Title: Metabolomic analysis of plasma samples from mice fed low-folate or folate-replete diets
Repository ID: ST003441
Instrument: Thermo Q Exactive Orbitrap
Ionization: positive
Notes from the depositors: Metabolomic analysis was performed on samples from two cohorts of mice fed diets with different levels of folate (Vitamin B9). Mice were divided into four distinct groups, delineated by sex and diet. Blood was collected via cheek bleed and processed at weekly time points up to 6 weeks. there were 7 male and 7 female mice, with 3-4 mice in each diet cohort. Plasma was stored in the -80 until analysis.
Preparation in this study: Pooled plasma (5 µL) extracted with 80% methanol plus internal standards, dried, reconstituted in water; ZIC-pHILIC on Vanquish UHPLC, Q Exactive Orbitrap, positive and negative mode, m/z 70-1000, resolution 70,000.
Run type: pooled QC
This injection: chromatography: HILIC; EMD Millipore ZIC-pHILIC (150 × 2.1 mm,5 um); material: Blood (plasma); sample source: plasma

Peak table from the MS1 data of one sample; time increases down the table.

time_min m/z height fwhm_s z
5.33 513.945 4.3e4 7 -
5.33 248.150 3.8e4 24 -
5.35 277.180 7.8e4 29 -
5.35 110.060 5.3e4 18 -
5.35 335.158 5.3e4 12 -
5.35 159.028 5.3e4 13 -
5.35 397.915 4.8e4 32 -
5.37 228.098 8.9e4 17 -
5.37 132.066 7.1e4 41 -
5.37 255.134 6.1e4 23 -
5.37 97.991 4.6e4 14 -
5.37 209.129 3.8e4 8 -
5.39 212.011 1.7e5 17 -
5.39 212.079 8.0e4 10 -
5.39 235.169 6.1e4 48 -
5.39 238.180 5.8e4 35 -
5.39 251.185 5.5e4 34 -
5.39 153.102 5.3e4 18 -
5.39 428.275 4.8e4 22 -
5.39 195.138 4.7e4 15 -
5.39 171.100 4.6e4 8 -
5.39 165.139 4.4e4 13 -
5.39 72.044 4.3e4 10 -
5.39 150.091 4.3e4 23 -
5.39 381.880 4.2e4 11 -
5.39 578.867 4.0e4 19 -
5.41 148.097 8.6e4 28 -
5.41 147.081 6.8e4 31 -
5.41 173.081 6.3e4 31 -
5.41 338.341 6.0e4 30 -
5.41 358.162 4.8e4 14 -
5.41 148.112 4.4e4 7 -
5.43 135.097 1.3e5 8 -
5.43 127.112 6.1e4 30 -
5.43 413.266 5.8e4 54 -
5.43 156.110 5.7e4 17 -
5.43 97.101 5.2e4 38 -
5.43 197.154 4.6e4 25 -
5.43 185.117 4.4e4 17 -
5.43 328.202 4.1e4 10 -
5.45 318.300 5.1e4 12 -
5.45 175.123 5.0e4 12 -
5.45 469.937 4.1e4 6 -
5.45 218.936 3.9e4 11 -
5.47 277.095 7.7e4 52 -
5.53 250.178 4.4e4 20 -
5.53 311.269 3.8e4 14 -
5.53 85.076 3.7e4 10 -
5.55 135.096 1.3e5 28 -
5.57 153.132 6.9e4 58 -
5.57 135.109 5.9e4 6 -
5.57 213.146 4.1e4 14 -
5.57 94.065 3.8e4 18 -
5.59 121.072 1.6e5 13 -
5.59 324.845 6.9e4 18 -
5.59 322.847 4.7e4 17 -
5.59 82.065 3.8e4 14 -
5.59 684.201 3.7e4 8 -
5.61 262.165 1.6e5 24 -
5.61 421.173 8.1e4 35 -
5.61 132.096 6.4e4 14 -
5.61 192.888 4.6e4 27 -
5.61 170.129 4.0e4 22 -
5.63 231.074 5.4e4 8 -
5.63 209.154 5.0e4 19 -
5.63 235.050 4.3e4 6 -
5.63 482.405 3.9e4 8 -
5.63 152.107 3.8e4 10 -
5.65 85.076 2.3e5 6 -
5.65 128.107 4.9e4 25 -
5.65 230.118 4.7e4 66 -
5.67 221.035 6.4e4 12 -
5.67 371.217 6.0e4 10 -
5.67 303.228 5.0e4 12 -
5.67 135.116 4.2e4 14 -
5.67 198.149 4.1e4 6 -
5.67 610.183 3.8e4 8 -
5.69 514.312 3.0e5 21 1
5.69 209.092 2.9e5 24 -
5.69 176.066 2.0e5 18 -
5.69 135.143 8.6e4 140 -
5.69 146.060 6.5e4 32 -
5.69 132.142 5.2e4 17 -
5.69 313.143 5.0e4 19 -
5.69 550.411 4.8e4 8 -
5.71 173.129 7.9e4 23 -
5.71 185.092 6.5e4 41 -
5.71 149.071 6.5e4 77 -
5.71 231.134 5.3e4 15 -
5.71 462.146 4.8e4 22 -
5.71 132.110 4.3e4 11 -
5.71 170.081 4.0e4 13 -
5.71 184.108 4.0e4 18 -
5.71 195.138 3.9e4 8 -
5.73 192.066 1.4e5 24 -
5.73 132.107 9.4e4 14 -
5.73 97.076 7.5e4 29 -
5.73 91.107 4.6e4 13 -
5.73 522.379 4.3e4 20 -
5.73 131.163 4.1e4 6 -
